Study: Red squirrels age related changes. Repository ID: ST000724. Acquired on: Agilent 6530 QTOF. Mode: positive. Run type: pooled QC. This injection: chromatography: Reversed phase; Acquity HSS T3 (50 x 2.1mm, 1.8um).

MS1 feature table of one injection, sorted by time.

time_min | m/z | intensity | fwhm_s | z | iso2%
23.32 | 841.585 | 3.4e3 | 5 | 1 | -
23.32 | 839.558 | 2.6e3 | 13 | - | -
23.32 | 406.237 | 2.6e3 | 4 | - | -
23.33 | 401.342 | 1.0e4 | 3 | 1 | -
23.33 | 877.726 | 9.9e3 | 10 | - | -
23.33 | 553.408 | 6.1e3 | 3 | 1 | -
23.34 | 423.320 | 9.8e3 | 3 | - | -
23.34 | 818.587 | 4.9e3 | 8 | 1 | -
23.34 | 527.340 | 3.4e3 | 2 | - | -
23.34 | 794.534 | 2.9e3 | 9 | 1 | -
23.34 | 192.117 | 1.0e4 | 3 | 2 | -
23.34 | 313.252 | 3.2e3 | 3 | - | -
23.35 | 628.433 | 4.3e3 | 4 | 1 | -
23.35 | 352.252 | 3.3e3 | 4 | - | -
23.36 | 708.468 | 2.9e3 | 3 | 2 | -
23.37 | 606.451 | 1.1e4 | 4 | 1 | -
23.37 | 664.437 | 5.8e3 | 4 | 2 | -
23.37 | 289.252 | 5.6e3 | 4 | - | -
23.37 | 686.450 | 4.3e3 | 3 | 2 | -
23.37 | 340.252 | 4.1e3 | 2 | 2 | -
23.37 | 647.506 | 3.6e3 | 7 | - | -
23.37 | 427.766 | 3.1e3 | 6 | - | -
23.37 | 661.951 | 2.5e3 | 4 | 2 | -
23.38 | 642.424 | 7.9e3 | 3 | 2 | -
23.38 | 315.244 | 7.6e3 | 3 | - | -
23.39 | 620.412 | 8.9e3 | 3 | 2 | -
23.39 | 453.335 | 7.2e3 | 19 | 1 | -
23.39 | 680.524 | 4.3e3 | 3 | - | -
23.39 | 595.921 | 3.8e3 | 3 | 2 | -
23.39 | 617.932 | 3.7e3 | 3 | 2 | -
23.39 | 824.588 | 3.3e3 | 4 | - | -
23.39 | 420.774 | 3.2e3 | 5 | - | -
23.39 | 594.451 | 3.1e3 | 3 | - | -
23.39 | 496.341 | 2.5e3 | 19 | - | -
23.39 | 271.263 | 1.4e4 | 3 | 1 | -
23.39 | 816.577 | 1.4e4 | 5 | 1 | -
23.39 | 598.400 | 9.6e3 | 3 | 2 | -
23.39 | 310.751 | 8.1e3 | 3 | 2 | -
23.39 | 293.245 | 5.8e3 | 4 | - | -
23.39 | 798.564 | 4.8e3 | 13 | 1 | -
23.39 | 425.366 | 4.3e3 | 2 | 2 | -
23.39 | 789.610 | 3.4e3 | 3 | 1 | -
23.39 | 812.561 | 2.4e3 | 4 | - | -
23.39 | 786.593 | 2.4e3 | 14 | 1 | 48
23.40 | 196.136 | 1.0e4 | 4 | 2 | -
23.40 | 576.387 | 8.6e3 | 4 | 2 | -
23.40 | 772.551 | 6.8e3 | 5 | 1 | -
23.40 | 673.527 | 6.0e3 | 4 | - | -
23.40 | 573.905 | 3.6e3 | 4 | 2 | -
23.40 | 369.351 | 3.0e3 | 7 | - | -
23.41 | 554.372 | 7.7e3 | 4 | 2 | -
23.41 | 719.568 | 3.8e3 | 4 | 1 | -
23.42 | 551.891 | 3.8e3 | 3 | - | -
23.42 | 734.895 | 2.9e3 | 4 | - | -
23.42 | 997.701 | 2.6e3 | 3 | - | -
23.43 | 532.358 | 7.7e3 | 3 | 2 | -
23.43 | 585.378 | 4.8e3 | 4 | - | -
23.43 | 529.882 | 3.5e3 | 3 | 2 | -
23.43 | 820.549 | 3.0e3 | 6 | - | -
23.43 | 953.678 | 2.5e3 | 3 | - | -
23.43 | 726.911 | 2.4e3 | 4 | - | -
23.44 | 339.326 | 1.2e4 | 2 | 1 | -
23.44 | 510.347 | 7.9e3 | 3 | 2 | -
23.44 | 842.591 | 4.3e3 | 16 | 1 | -
23.44 | 507.866 | 3.2e3 | 3 | 2 | -
23.44 | 488.332 | 6.8e3 | 3 | 2 | -
23.44 | 447.345 | 3.3e3 | 4 | - | -
23.44 | 864.571 | 3.0e3 | 9 | - | -
23.44 | 485.852 | 2.9e3 | 3 | - | -
23.44 | 909.646 | 2.7e3 | 4 | - | -
23.45 | 466.322 | 6.1e3 | 3 | - | -
23.45 | 419.317 | 6.1e3 | 10 | 1 | -
23.45 | 801.691 | 4.2e3 | 3 | - | -
23.45 | 884.772 | 3.7e3 | 4 | 1 | -
23.45 | 864.582 | 3.4e3 | 6 | - | -
23.45 | 463.846 | 2.6e3 | 3 | - | -
23.46 | 442.302 | 1.1e4 | 10 | 1 | 46
23.46 | 865.611 | 3.8e3 | 4 | 1 | -
23.46 | 693.553 | 3.4e3 | 9 | - | -
23.47 | 571.398 | 5.1e3 | 3 | 1 | -
23.47 | 821.590 | 4.2e3 | 3 | - | -
23.47 | 540.823 | 3.0e3 | 4 | - | -
23.47 | 822.580 | 2.9e3 | 3 | 1 | -
23.48 | 661.528 | 5.8e3 | 4 | 1 | -
23.48 | 777.572 | 4.2e3 | 3 | 1 | -
23.49 | 691.537 | 5.0e3 | 3 | 1 | -
23.49 | 802.591 | 2.5e3 | 2 | - | -
23.49 | 632.463 | 2.4e3 | 5 | - | -
23.49 | 319.261 | 8.4e3 | 4 | 1 | -
23.49 | 464.387 | 5.3e3 | 3 | 2 | -
23.49 | 317.251 | 4.0e3 | 2 | - | -
23.49 | 733.543 | 3.9e3 | 4 | 1 | -
23.49 | 393.305 | 3.1e3 | 5 | - | -
23.49 | 265.253 | 3.1e3 | 4 | - | -
23.49 | 552.407 | 2.4e3 | 3 | - | -
23.50 | 718.502 | 6.7e3 | 3 | - | -
23.50 | 816.576 | 6.5e3 | 2 | 1 | -
23.51 | 616.434 | 4.1e3 | 6 | 1 | -
23.53 | 741.553 | 1.0e4 | 4 | 1 | -
23.53 | 369.278 | 8.9e3 | 3 | 1 | -
23.53 | 347.295 | 5.1e3 | 3 | - | -
23.53 | 601.471 | 4.6e3 | 3 | 1 | -
23.53 | 390.253 | 4.1e3 | 4 | 2 | -
23.53 | 645.492 | 3.3e3 | 5 | 1 | -
23.54 | 557.445 | 3.8e3 | 5 | - | -
23.54 | 763.538 | 3.8e3 | 3 | 1 | -
23.54 | 615.435 | 4.0e3 | 4 | - | -
23.54 | 513.414 | 3.4e3 | 4 | - | -
23.54 | 597.421 | 2.7e3 | 3 | - | -
23.54 | 187.983 | 2.7e3 | 30 | - | -
23.55 | 818.592 | 3.7e3 | 6 | 1 | -
23.55 | 188.979 | 3.2e3 | 40 | - | -
23.55 | 857.756 | 2.8e3 | 13 | - | -
23.55 | 675.524 | 2.4e3 | 5 | - | -
23.57 | 173.961 | 9.2e3 | 67 | - | -
23.57 | 585.382 | 5.7e3 | 3 | 1 | -
23.57 | 126.986 | 4.3e3 | 40 | - | -
23.57 | 608.997 | 3.3e3 | 69 | - | -
23.57 | 425.358 | 3.2e3 | 3 | - | -
23.57 | 599.461 | 3.0e3 | 4 | 1 | -
23.58 | 608.466 | 5.4e3 | 4 | - | -
23.58 | 147.953 | 3.8e3 | 39 | - | -
23.58 | 630.448 | 3.0e3 | 5 | 1 | -
23.59 | 455.317 | 7.6e3 | 10 | 1 | -
23.59 | 421.328 | 4.7e3 | 4 | 1 | -
23.59 | 825.686 | 3.1e3 | 6 | - | -
23.59 | 135.926 | 3.0e3 | 24 | - | -
23.59 | 420.774 | 2.9e3 | 6 | - | -
23.59 | 824.578 | 6.5e3 | 8 | 1 | -
23.59 | 883.771 | 6.2e3 | 15 | 1 | 26
23.59 | 803.606 | 3.8e3 | 3 | 1 | -
23.59 | 717.559 | 3.8e3 | 7 | 1 | -
23.59 | 214.988 | 3.7e3 | 20 | - | -
23.59 | 98.962 | 3.6e3 | 40 | - | -
23.60 | 707.569 | 4.5e3 | 5 | - | -
23.60 | 912.607 | 4.2e3 | 3 | 1 | -
23.60 | 723.506 | 3.6e3 | 4 | - | -
23.60 | 479.377 | 3.4e3 | 5 | - | -
23.60 | 64.016 | 2.8e3 | 20 | - | -
23.61 | 947.730 | 7.3e3 | 3 | 1 | -
23.61 | 901.729 | 6.1e3 | 22 | - | -
23.61 | 579.441 | 5.2e3 | 12 | - | -
23.61 | 756.559 | 5.0e3 | 4 | 1 | -
23.61 | 205.988 | 3.7e3 | 61 | - | -
23.61 | 271.679 | 2.8e3 | 3 | - | -
23.62 | 167.010 | 5.9e3 | 30 | - | -
23.62 | 655.491 | 3.5e3 | 6 | 1 | -
23.62 | 155.003 | 3.3e3 | 39 | - | -
23.62 | 694.557 | 2.6e3 | 14 | - | -
23.62 | 909.786 | 2.6e3 | 16 | - | -
23.63 | 101.965 | 8.1e3 | 40 | - | -
23.63 | 801.687 | 5.9e3 | 13 | 1 | -
23.63 | 595.419 | 3.7e3 | 5 | 1 | -
23.63 | 214.987 | 3.2e3 | 31 | - | -
23.63 | 185.109 | 3.1e3 | 37 | - | -
23.63 | 144.971 | 2.9e3 | 15 | - | -
23.63 | 729.553 | 2.5e3 | 7 | - | -
23.64 | 425.340 | 1.1e4 | 3 | 1 | -
23.64 | 385.346 | 5.0e3 | 3 | 1 | -
23.64 | 182.630 | 3.8e3 | 3 | - | -
23.64 | 580.445 | 2.4e3 | 12 | - | -
23.64 | 567.371 | 8.2e3 | 5 | - | -
23.64 | 323.294 | 6.4e3 | 3 | 1 | -
23.64 | 181.124 | 5.7e3 | 3 | 2 | -
23.65 | 340.356 | 3.7e3 | 3 | - | -
23.65 | 772.550 | 3.4e3 | 9 | - | -
23.65 | 345.278 | 3.2e3 | 2 | - | -
23.65 | 362.340 | 3.0e3 | 2 | - | -
23.65 | 92.967 | 2.6e3 | 55 | - | -
23.66 | 138.972 | 4.7e3 | 44 | - | -
23.66 | 351.257 | 4.6e3 | 4 | 1 | -
23.66 | 410.260 | 3.2e3 | 3 | - | -
23.67 | 357.250 | 1.3e4 | 5 | 2 | -
23.67 | 451.288 | 1.0e4 | 5 | 1 | -
23.67 | 705.554 | 9.8e3 | 4 | 1 | 20
23.67 | 727.538 | 6.7e3 | 3 | 1 | -
23.67 | 748.548 | 3.9e3 | 4 | - | -
23.67 | 794.533 | 3.9e3 | 5 | 1 | -
23.67 | 551.379 | 3.8e3 | 4 | - | -
23.67 | 864.578 | 3.6e3 | 10 | - | -
23.67 | 392.284 | 3.6e3 | 4 | - | -
23.67 | 372.254 | 3.5e3 | 4 | 2 | -
23.67 | 749.533 | 2.4e3 | 6 | - | -
23.68 | 453.332 | 7.5e3 | 7 | 1 | -
23.68 | 770.510 | 3.1e3 | 3 | - | -
23.68 | 129.978 | 2.9e3 | 30 | - | -
23.69 | 116.986 | 6.4e3 | 31 | - | -
23.69 | 113.975 | 3.3e3 | 39 | - | -
23.70 | 323.710 | 1.1e4 | 4 | 2 | -
23.70 | 133.930 | 3.8e3 | 24 | - | -
23.70 | 566.419 | 3.2e3 | 4 | - | -
23.70 | 550.418 | 2.8e3 | 3 | - | -
23.70 | 802.684 | 2.6e3 | 4 | - | -
23.71 | 185.988 | 3.9e3 | 40 | - | -
23.71 | 388.354 | 2.9e3 | 3 | - | -
23.71 | 158.999 | 2.7e3 | 55 | - | -
23.71 | 290.927 | 2.7e3 | 30 | - | -
23.71 | 366.372 | 2.4e3 | 3 | - | -
23.72 | 142.990 | 6.9e3 | 40 | - | -
23.72 | 517.390 | 3.7e3 | 5 | - | -
23.72 | 144.967 | 3.5e3 | 6 | - | -
23.72 | 139.984 | 3.2e3 | 41 | - | -
23.72 | 872.768 | 2.7e3 | 16 | - | -
23.73 | 127.957 | 1.1e4 | 55 | - | -
23.73 | 740.562 | 7.1e3 | 4 | 1 | -
23.73 | 174.958 | 6.8e3 | 30 | - | -
23.73 | 437.360 | 3.6e3 | 3 | - | -
23.74 | 581.453 | 6.2e3 | 12 | - | -
23.74 | 765.549 | 3.2e3 | 8 | - | -
23.74 | 159.982 | 6.5e3 | 55 | - | -
23.75 | 370.757 | 1.2e4 | 6 | 2 | -
23.75 | 728.526 | 8.8e3 | 4 | 1 | 24
23.75 | 846.561 | 5.3e3 | 8 | 1 | -
23.75 | 720.522 | 4.4e3 | 3 | - | -
23.76 | 379.244 | 1.1e4 | 4 | 2 | -
23.76 | 820.546 | 4.9e3 | 9 | 1 | -
23.76 | 378.245 | 4.6e3 | 4 | - | -
23.76 | 704.558 | 2.8e3 | 3 | - | -
23.77 | 750.532 | 9.2e3 | 5 | 1 | 24
23.77 | 822.560 | 8.5e3 | 11 | - | -
23.77 | 848.575 | 4.8e3 | 14 | 1 | 45
23.77 | 781.522 | 4.0e3 | 4 | 1 | -
23.77 | 636.453 | 2.9e3 | 4 | 1 | -
23.78 | 408.747 | 1.0e4 | 4 | 2 | -
23.78 | 492.409 | 5.0e3 | 4 | 1 | -
23.78 | 475.379 | 4.6e3 | 2 | - | -
23.78 | 520.439 | 3.1e3 | 5 | - | -
23.78 | 825.571 | 3.1e3 | 7 | - | -
23.78 | 826.589 | 3.0e3 | 5 | 1 | -
23.78 | 972.738 | 2.6e3 | 3 | - | -
23.78 | 650.506 | 2.4e3 | 4 | 1 | -
23.79 | 884.604 | 5.7e3 | 5 | 1 | -
23.79 | 858.485 | 3.6e3 | 7 | 1 | 62
23.79 | 803.523 | 3.1e3 | 5 | - | -
23.79 | 766.547 | 3.0e3 | 7 | 1 | -
23.79 | 406.758 | 5.4e3 | 4 | 2 | -
23.79 | 409.761 | 3.1e3 | 4 | - | -
23.79 | 766.538 | 2.8e3 | 10 | 1 | -
23.80 | 625.412 | 1.0e4 | 3 | 1 | -
23.80 | 380.267 | 1.0e4 | 3 | 2 | -
23.80 | 144.971 | 2.4e3 | 8 | - | -
23.81 | 182.969 | 8.3e3 | 40 | - | -
23.81 | 657.503 | 3.1e3 | 9 | 1 | -
23.81 | 144.066 | 3.0e3 | 6 | - | -
23.81 | 97.969 | 2.9e3 | 40 | - | -
23.81 | 110.009 | 2.6e3 | 31 | - | -
23.81 | 753.545 | 2.5e3 | 6 | - | -
23.82 | 599.431 | 6.6e3 | 4 | 1 | -
23.82 | 176.953 | 4.5e3 | 24 | - | -
23.82 | 122.977 | 2.8e3 | 60 | - | -
23.82 | 700.534 | 2.7e3 | 6 | - | -
23.83 | 738.547 | 6.7e3 | 4 | 1 | -
23.83 | 902.730 | 4.0e3 | 22 | 1 | -
23.83 | 185.112 | 3.0e3 | 3 | - | -
23.83 | 872.767 | 2.9e3 | 7 | 1 | 32
23.83 | 909.774 | 2.8e3 | 6 | 1 | -
23.83 | 925.511 | 2.8e3 | 12 | - | -
23.83 | 931.530 | 2.6e3 | 12 | 1 | -
23.84 | 801.681 | 4.4e3 | 4 | - | -
23.84 | 677.555 | 3.7e3 | 4 | 1 | -
23.84 | 699.542 | 3.2e3 | 4 | - | -
23.84 | 909.546 | 1.1e4 | 12 | 1 | 21
23.84 | 693.559 | 4.3e3 | 5 | 1 | -
23.84 | 396.747 | 2.9e3 | 7 | - | -
23.85 | 394.755 | 2.9e3 | 4 | 2 | -
23.85 | 756.022 | 2.5e3 | 3 | - | -
23.86 | 559.397 | 8.8e3 | 5 | 2 | -
23.86 | 453.336 | 7.4e3 | 4 | 1 | -
23.86 | 784.514 | 6.7e3 | 3 | 1 | -
23.86 | 755.031 | 5.9e3 | 2 | - | -
23.86 | 393.756 | 5.8e3 | 4 | 2 | -
23.86 | 769.509 | 5.1e3 | 3 | - | -
23.86 | 708.532 | 4.6e3 | 3 | 2 | -
23.86 | 373.244 | 4.5e3 | 4 | 2 | -
23.86 | 568.382 | 4.5e3 | 2 | 2 | -
23.86 | 773.522 | 4.0e3 | 3 | - | -
23.86 | 770.522 | 3.2e3 | 2 | - | -
23.86 | 714.542 | 3.1e3 | 5 | - | -
23.86 | 451.286 | 2.9e3 | 3 | 2 | -
23.86 | 771.509 | 2.8e3 | 3 | - | -
23.86 | 413.268 | 2.8e3 | 3 | - | -
23.86 | 374.242 | 2.7e3 | 3 | - | -
23.86 | 807.539 | 2.5e3 | 3 | - | -
23.87 | 741.551 | 1.3e4 | 3 | 1 | -
23.87 | 481.369 | 1.2e4 | 3 | 1 | 13
23.87 | 851.543 | 6.3e3 | 3 | - | -
23.87 | 762.560 | 5.1e3 | 4 | - | -
23.87 | 830.541 | 4.0e3 | 4 | - | -
23.87 | 749.557 | 3.5e3 | 5 | - | -
23.87 | 459.387 | 2.9e3 | 4 | - | -
23.89 | 488.317 | 2.6e3 | 2 | - | -
23.89 | 727.573 | 1.3e4 | 3 | 1 | 15
23.89 | 189.639 | 1.0e4 | 3 | - | -
23.89 | 169.124 | 3.9e3 | 2 | - | -
23.89 | 676.528 | 3.9e3 | 3 | - | -
23.89 | 299.294 | 3.6e3 | 3 | - | -
23.89 | 425.341 | 2.8e3 | 3 | - | -
23.89 | 786.574 | 2.5e3 | 3 | 1 | -
23.90 | 566.874 | 1.3e4 | 3 | - | -
23.90 | 627.534 | 1.3e4 | 7 | 1 | 14
23.90 | 575.360 | 1.1e4 | 3 | 2 | -
23.90 | 585.358 | 1.0e4 | 2 | 1 | 20
23.90 | 578.451 | 1.0e4 | 4 | 1 | -
23.90 | 322.678 | 1.0e4 | 3 | 2 | -
23.90 | 649.328 | 1.0e4 | 4 | 1 | 47
23.90 | 442.322 | 9.2e3 | 3 | 1 | -
23.90 | 631.353 | 7.0e3 | 4 | - | -
23.90 | 74.097 | 6.4e3 | 3 | - | -
23.90 | 323.677 | 6.3e3 | 4 | 2 | -
23.90 | 313.691 | 6.0e3 | 4 | 2 | -
23.90 | 576.861 | 5.3e3 | 4 | - | -
23.90 | 911.148 | 4.3e3 | 2 | - | -
23.90 | 887.566 | 3.5e3 | 10 | 1 | -
23.90 | 343.192 | 3.2e3 | 2 | - | -
23.90 | 574.366 | 2.9e3 | 4 | - | -
23.90 | 321.680 | 2.8e3 | 3 | - | -
23.90 | 943.632 | 2.7e3 | 3 | 1 | -
23.90 | 608.468 | 2.6e3 | 4 | - | -
23.90 | 588.371 | 2.4e3 | 3 | - | -
23.91 | 434.143 | 5.9e3 | 3 | 1 | -
23.91 | 688.330 | 5.1e3 | 3 | 1 | -
23.91 | 847.560 | 4.4e3 | 4 | 2 | -
23.91 | 861.067 | 3.0e3 | 3 | 2 | -
23.91 | 956.643 | 2.9e3 | 3 | 2 | -
23.91 | 642.323 | 2.8e3 | 4 | - | -
23.91 | 968.146 | 2.7e3 | 2 | 2 | -
23.92 | 842.560 | 6.4e3 | 3 | - | -
23.92 | 843.059 | 3.2e3 | 3 | - | -
23.92 | 674.347 | 3.2e3 | 5 | - | -
23.92 | 294.177 | 2.9e3 | 5 | - | -
23.93 | 567.870 | 5.5e3 | 3 | - | -
23.93 | 622.484 | 4.4e3 | 6 | 1 | -
23.93 | 960.141 | 3.5e3 | 3 | 2 | -
23.93 | 537.416 | 3.4e3 | 4 | - | -
23.93 | 923.640 | 2.4e3 | 2 | - | -
23.94 | 558.376 | 1.3e4 | 4 | 2 | -
23.94 | 672.335 | 8.1e3 | 4 | 1 | -
23.94 | 952.148 | 5.1e3 | 3 | 2 | -
23.94 | 626.329 | 4.9e3 | 4 | - | -
23.94 | 562.448 | 3.8e3 | 4 | 1 | -
23.94 | 827.064 | 3.1e3 | 3 | - | -
23.94 | 386.121 | 2.8e3 | 4 | 1 | -
23.94 | 559.870 | 5.4e3 | 3 | 2 | -
23.94 | 315.679 | 3.7e3 | 5 | 2 | -
23.94 | 915.140 | 2.8e3 | 3 | 2 | -
23.94 | 762.513 | 2.7e3 | 4 | - | -
23.94 | 916.518 | 2.7e3 | 3 | - | -
23.95 | 633.334 | 1.0e4 | 4 | 1 | 45
23.95 | 940.149 | 1.0e4 | 3 | 2 | -
23.95 | 550.880 | 8.3e3 | 3 | 2 | -
23.95 | 314.682 | 7.7e3 | 4 | 2 | -
23.95 | 615.359 | 5.9e3 | 4 | 1 | 14
23.96 | 752.521 | 8.5e3 | 7 | 1 | -
23.96 | 948.144 | 4.3e3 | 5 | 2 | -
23.96 | 305.696 | 2.8e3 | 4 | 2 | -
23.97 | 674.950 | 1.0e4 | 4 | 2 | -
23.97 | 421.753 | 2.6e3 | 7 | - | -
23.98 | 764.521 | 7.6e3 | 4 | 1 | -
23.98 | 715.571 | 6.0e3 | 5 | 1 | 15
23.98 | 726.544 | 5.3e3 | 5 | - | -
23.98 | 682.947 | 5.0e3 | 4 | 2 | -
23.99 | 500.314 | 6.0e3 | 5 | 1 | -
23.99 | 613.247 | 4.6e3 | 6 | - | -
23.99 | 337.165 | 4.3e3 | 7 | 1 | -
23.99 | 810.010 | 3.6e3 | 5 | 1 | -
23.99 | 799.526 | 1.5e4 | 4 | 2 | -
23.99 | 418.741 | 1.3e4 | 5 | 2 | -
23.99 | 419.740 | 6.9e3 | 5 | 2 | -
23.99 | 808.519 | 6.9e3 | 4 | 2 | -
23.99 | 502.331 | 6.6e3 | 5 | 1 | -
23.99 | 738.515 | 6.2e3 | 7 | 1 | -
23.99 | 613.252 | 4.5e3 | 5 | 1 | -
23.99 | 417.741 | 3.9e3 | 5 | 2 | -
23.99 | 821.530 | 2.7e3 | 5 | - | -
23.99 | 833.524 | 2.6e3 | 3 | 2 | -
23.99 | 811.538 | 2.4e3 | 4 | - | -
24.00 | 615.264 | 5.8e3 | 5 | 1 | -
24.00 | 864.512 | 5.1e3 | 7 | 1 | 28
24.01 | 870.521 | 6.2e3 | 5 | 1 | -
24.01 | 864.505 | 5.1e3 | 6 | 1 | 28
24.01 | 882.482 | 4.6e3 | 5 | 1 | 68
24.01 | 921.479 | 4.1e3 | 6 | 1 | 38
24.01 | 872.487 | 3.0e3 | 6 | - | -
24.01 | 807.544 | 2.7e3 | 3 | - | -
24.01 | 605.507 | 2.4e3 | 3 | - | -
24.02 | 860.496 | 6.6e3 | 4 | 1 | 46
24.02 | 142.991 | 5.7e3 | 7 | - | -
24.02 | 116.986 | 4.2e3 | 7 | - | -
24.02 | 861.497 | 3.8e3 | 5 | 1 | -
24.02 | 144.970 | 2.4e3 | 7 | - | -
24.03 | 140.995 | 1.4e4 | 7 | - | -
24.03 | 173.961 | 7.7e3 | 8 | - | -
24.03 | 877.721 | 7.2e3 | 3 | 1 | 27
24.03 | 909.546 | 6.5e3 | 5 | 1 | 25
24.03 | 702.544 | 4.9e3 | 3 | - | -
24.03 | 98.961 | 3.4e3 | 6 | - | -
24.03 | 205.988 | 3.0e3 | 8 | - | -
24.03 | 724.530 | 2.7e3 | 3 | - | -
24.03 | 139.984 | 2.6e3 | 7 | - | -
24.04 | 127.957 | 9.4e3 | 7 | - | -
